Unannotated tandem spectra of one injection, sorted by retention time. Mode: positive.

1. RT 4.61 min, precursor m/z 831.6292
"70.067","198"
"72.083","238"
"84.046","333"
"84.082","312"
"86.098","556"
"101.072","205"
"102.056","205"
"110.073","599"
"120.082","635"
"129.067","152"
"129.104","1000"
"136.077","531"
"159.093","432"
"169.135","152"
"173.131","182"
"201.126","241"
"217.137","189"
"443.270","300"

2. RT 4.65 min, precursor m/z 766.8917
"70.068","213"
"72.084","236"
"84.047","312"
"84.084","348"
"86.099","552"
"101.073","169"
"102.057","202"
"110.074","669"
"120.084","680"
"129.105","1000"
"130.069","151"
"136.079","524"
"159.096","375"
"183.154","157"
"201.129","187"
"213.092","169"
"217.140","155"
"443.277","216"

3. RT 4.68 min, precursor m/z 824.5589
"70.067","213"
"72.083","156"
"84.046","250"
"84.082","295"
"86.098","440"
"101.072","116"
"102.056","115"
"110.072","622"
"120.082","494"
"129.103","1000"
"130.066","229"
"136.077","508"
"159.093","424"
"159.113","247"
"169.136","104"
"183.151","206"
"211.147","135"
"223.110","196"

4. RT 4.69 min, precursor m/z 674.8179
"70.067","253"
"72.083","142"
"84.046","245"
"84.082","306"
"86.098","418"
"101.073","114"
"102.057","127"
"110.073","813"
"120.082","723"
"129.103","1000"
"130.066","241"
"132.082","131"
"136.077","593"
"159.093","572"
"183.151","122"
"187.146","94"
"201.125","90"
"223.110","164"

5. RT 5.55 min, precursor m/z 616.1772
"498.150","14"
"543.148","8"
"555.168","19"
"556.171","10"
"557.163","319"
"558.167","124"
"559.169","26"
"614.182","70"
"616.177","1000"

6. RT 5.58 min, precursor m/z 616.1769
"498.150","15"
"555.168","24"
"556.170","9"
"557.163","353"
"558.166","130"
"559.169","26"
"614.181","66"
"616.177","1000"

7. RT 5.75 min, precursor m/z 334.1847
"105.032","387"
"123.078","53"
"131.070","56"
"136.123","45"
"149.058","1000"
"149.094","46"
"150.062","102"

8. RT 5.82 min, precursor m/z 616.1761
"137.056","18"
"195.086","33"
"498.149","20"
"527.149","26"
"528.158","31"
"529.168","19"
"554.136","31"
"555.162","39"
"557.162","367"
"558.167","131"
"559.167","38"
"572.151","346"
"573.153","126"
"574.154","32"
"586.170","34"
"587.163","21"
"614.166","284"
"616.177","1000"

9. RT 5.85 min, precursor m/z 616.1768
"123.041","18"
"181.080","21"
"197.077","23"
"513.134","22"
"527.143","20"
"528.159","37"
"540.005","18"
"554.139","29"
"555.162","31"
"557.164","363"
"558.169","122"
"571.162","19"
"572.150","388"
"573.153","173"
"574.154","22"
"586.165","57"
"614.163","256"
"616.177","1000"

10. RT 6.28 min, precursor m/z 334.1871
"95.085","47"
"97.065","118"
"99.043","44"
"105.034","244"
"106.036","50"
"107.084","46"
"109.063","68"
"111.044","39"
"111.082","54"
"123.079","124"
"139.076","36"
"149.058","1000"
"150.063","77"
"175.025","36"

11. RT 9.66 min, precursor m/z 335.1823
"101.059","621"
"107.085","509"
"113.058","504"
"121.103","906"
"123.042","621"
"123.078","665"
"139.111","710"
"165.090","652"
"193.081","924"
"205.084","451"
"275.161","558"
"277.138","1000"
"277.176","996"
"279.112","482"
"279.154","544"
"333.162","996"
"333.203","888"
"335.180","808"

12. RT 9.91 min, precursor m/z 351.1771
"83.087","497"
"86.097","531"
"121.100","541"
"123.040","993"
"123.078","962"
"179.105","469"
"181.086","449"
"193.086","493"
"209.077","514"
"219.098","459"
"223.092","637"
"237.107","699"
"284.294","647"
"291.151","743"
"293.134","904"
"349.157","846"
"349.196","1000"
"351.178","973"

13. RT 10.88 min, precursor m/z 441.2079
"121.061","207"
"123.040","1000"
"137.055","327"
"138.061","153"
"139.073","155"
"177.087","162"
"179.067","195"
"181.082","405"
"193.080","225"
"195.095","214"
"209.078","212"
"223.094","313"
"237.107","468"
"237.143","396"
"251.122","229"
"255.119","278"
"311.140","237"
"439.225","248"

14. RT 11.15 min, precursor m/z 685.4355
"123.041","35"
"137.056","14"
"179.064","9"
"181.082","19"
"195.096","16"
"197.077","18"
"209.076","16"
"237.107","11"
"251.120","10"
"253.104","13"
"255.119","14"
"283.113","11"
"325.161","10"
"329.155","19"
"341.153","11"
"367.171","10"
"683.594","23"
"685.436","1000"

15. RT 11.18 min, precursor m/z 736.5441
"74.097","1000"
"75.099","51"
"123.040","160"
"137.056","104"
"181.082","42"
"195.096","77"
"197.075","80"
"209.076","64"
"211.092","64"
"223.093","36"
"255.118","73"
"271.113","43"
"279.118","38"
"311.149","45"
"313.162","38"
"329.158","57"
"337.156","44"
"607.390","37"

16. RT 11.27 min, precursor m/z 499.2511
"121.061","243"
"123.040","1000"
"137.057","429"
"179.068","310"
"181.084","715"
"183.063","341"
"193.082","305"
"195.097","358"
"197.078","316"
"209.077","208"
"223.095","434"
"237.108","413"
"251.126","301"
"253.140","212"
"255.120","406"
"295.151","358"
"497.271","225"
"499.258","226"

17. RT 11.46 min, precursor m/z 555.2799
"123.040","1000"
"137.055","367"
"177.085","208"
"179.102","207"
"181.082","574"
"193.080","290"
"195.094","439"
"197.077","492"
"209.079","380"
"223.093","237"
"237.108","346"
"239.121","227"
"253.106","232"
"267.117","209"
"293.136","231"
"295.152","297"
"311.147","219"
"555.282","240"

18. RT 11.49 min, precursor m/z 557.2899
"121.062","236"
"123.041","1000"
"137.056","382"
"181.081","521"
"195.096","413"
"197.076","315"
"209.077","425"
"223.093","377"
"237.110","422"
"251.126","315"
"253.103","310"
"255.118","432"
"283.113","224"
"295.117","230"
"295.151","303"
"311.146","395"
"313.162","347"
"557.296","287"

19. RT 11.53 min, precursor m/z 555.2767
"123.040","1000"
"137.056","682"
"181.082","882"
"193.081","266"
"195.097","493"
"197.078","423"
"209.079","444"
"211.093","295"
"223.092","282"
"237.109","616"
"251.125","257"
"253.103","337"
"253.135","319"
"255.118","238"
"281.134","265"
"295.116","265"
"295.148","426"
"329.158","242"

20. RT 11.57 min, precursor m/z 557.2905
"123.041","1000"
"137.057","441"
"179.065","226"
"181.082","481"
"193.082","225"
"195.096","403"
"197.077","476"
"209.077","352"
"221.114","274"
"223.093","316"
"237.108","477"
"239.124","290"
"253.102","290"
"255.119","349"
"267.121","239"
"295.148","350"
"313.160","213"
"557.295","229"

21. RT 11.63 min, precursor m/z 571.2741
"123.040","1000"
"137.056","550"
"181.083","664"
"193.080","283"
"195.097","562"
"197.077","621"
"209.077","507"
"211.092","271"
"223.092","392"
"237.108","375"
"251.125","292"
"253.103","254"
"255.118","479"
"267.119","551"
"311.147","303"
"313.164","251"
"325.160","267"
"329.156","380"

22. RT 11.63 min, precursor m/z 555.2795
"121.062","301"
"123.040","1000"
"137.056","508"
"179.067","278"
"179.103","260"
"181.082","598"
"193.082","241"
"195.097","519"
"197.078","301"
"209.077","400"
"221.115","297"
"235.128","265"
"237.109","498"
"251.126","325"
"255.117","320"
"295.149","342"
"311.145","315"
"313.162","314"

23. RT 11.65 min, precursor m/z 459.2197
"74.098","212"
"121.061","211"
"123.040","1000"
"137.056","566"
"138.064","167"
"165.051","319"
"179.067","192"
"181.082","461"
"183.061","477"
"193.082","139"
"197.078","428"
"209.077","264"
"237.106","229"
"255.119","672"
"267.120","213"
"269.133","379"
"329.157","454"
"459.217","143"

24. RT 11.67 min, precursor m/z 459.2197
"74.097","413"
"121.060","402"
"123.041","1000"
"137.056","526"
"165.051","157"
"181.084","487"
"183.061","632"
"197.079","577"
"209.077","156"
"221.113","198"
"237.109","219"
"251.121","167"
"253.105","208"
"255.119","677"
"267.118","245"
"269.134","316"
"329.158","293"
"457.247","159"

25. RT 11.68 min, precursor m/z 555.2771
"123.041","1000"
"137.057","499"
"163.073","240"
"179.065","303"
"181.083","813"
"193.083","271"
"195.098","483"
"197.077","334"
"209.077","408"
"211.095","247"
"223.091","282"
"237.110","575"
"251.124","359"
"255.119","408"
"295.148","423"
"313.161","262"
"553.298","286"
"555.278","275"

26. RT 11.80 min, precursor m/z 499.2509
"123.040","1000"
"137.056","358"
"163.071","174"
"165.051","171"
"179.066","218"
"179.102","269"
"181.083","575"
"193.083","255"
"195.096","324"
"197.077","350"
"209.078","176"
"223.093","305"
"235.131","197"
"237.108","413"
"251.123","237"
"253.139","226"
"255.119","461"
"369.190","209"

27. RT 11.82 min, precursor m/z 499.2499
"123.041","1000"
"137.055","590"
"177.088","246"
"179.102","295"
"181.082","834"
"195.100","291"
"197.078","339"
"209.077","396"
"223.093","321"
"235.129","258"
"237.109","523"
"251.122","246"
"253.103","238"
"255.120","611"
"295.151","281"
"309.165","251"
"369.185","212"
"499.249","276"

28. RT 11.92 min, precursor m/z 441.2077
"121.062","380"
"123.040","1000"
"137.055","347"
"179.065","256"
"179.104","292"
"181.081","494"
"183.061","256"
"193.079","249"
"195.097","321"
"197.077","298"
"209.077","391"
"237.107","372"
"237.145","263"
"251.124","335"
"253.103","269"
"255.117","375"
"311.145","230"
"439.227","394"

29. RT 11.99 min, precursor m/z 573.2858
"123.041","1000"
"137.056","423"
"181.083","537"
"183.061","230"
"193.082","223"
"195.096","308"
"197.076","503"
"209.077","291"
"211.090","197"
"237.108","414"
"239.123","186"
"253.102","188"
"255.119","542"
"295.147","215"
"311.147","219"
"313.159","227"
"329.156","337"
"573.285","278"

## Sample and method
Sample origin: Rattus sp.
Acquired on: maXis
Preparation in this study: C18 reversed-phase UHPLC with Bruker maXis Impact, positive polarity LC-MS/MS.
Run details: extract: dilution 1X; material: pelvic floor muscle
Project: Rat Pelvic Floor Muscles Test Dataset Upload 2
Repository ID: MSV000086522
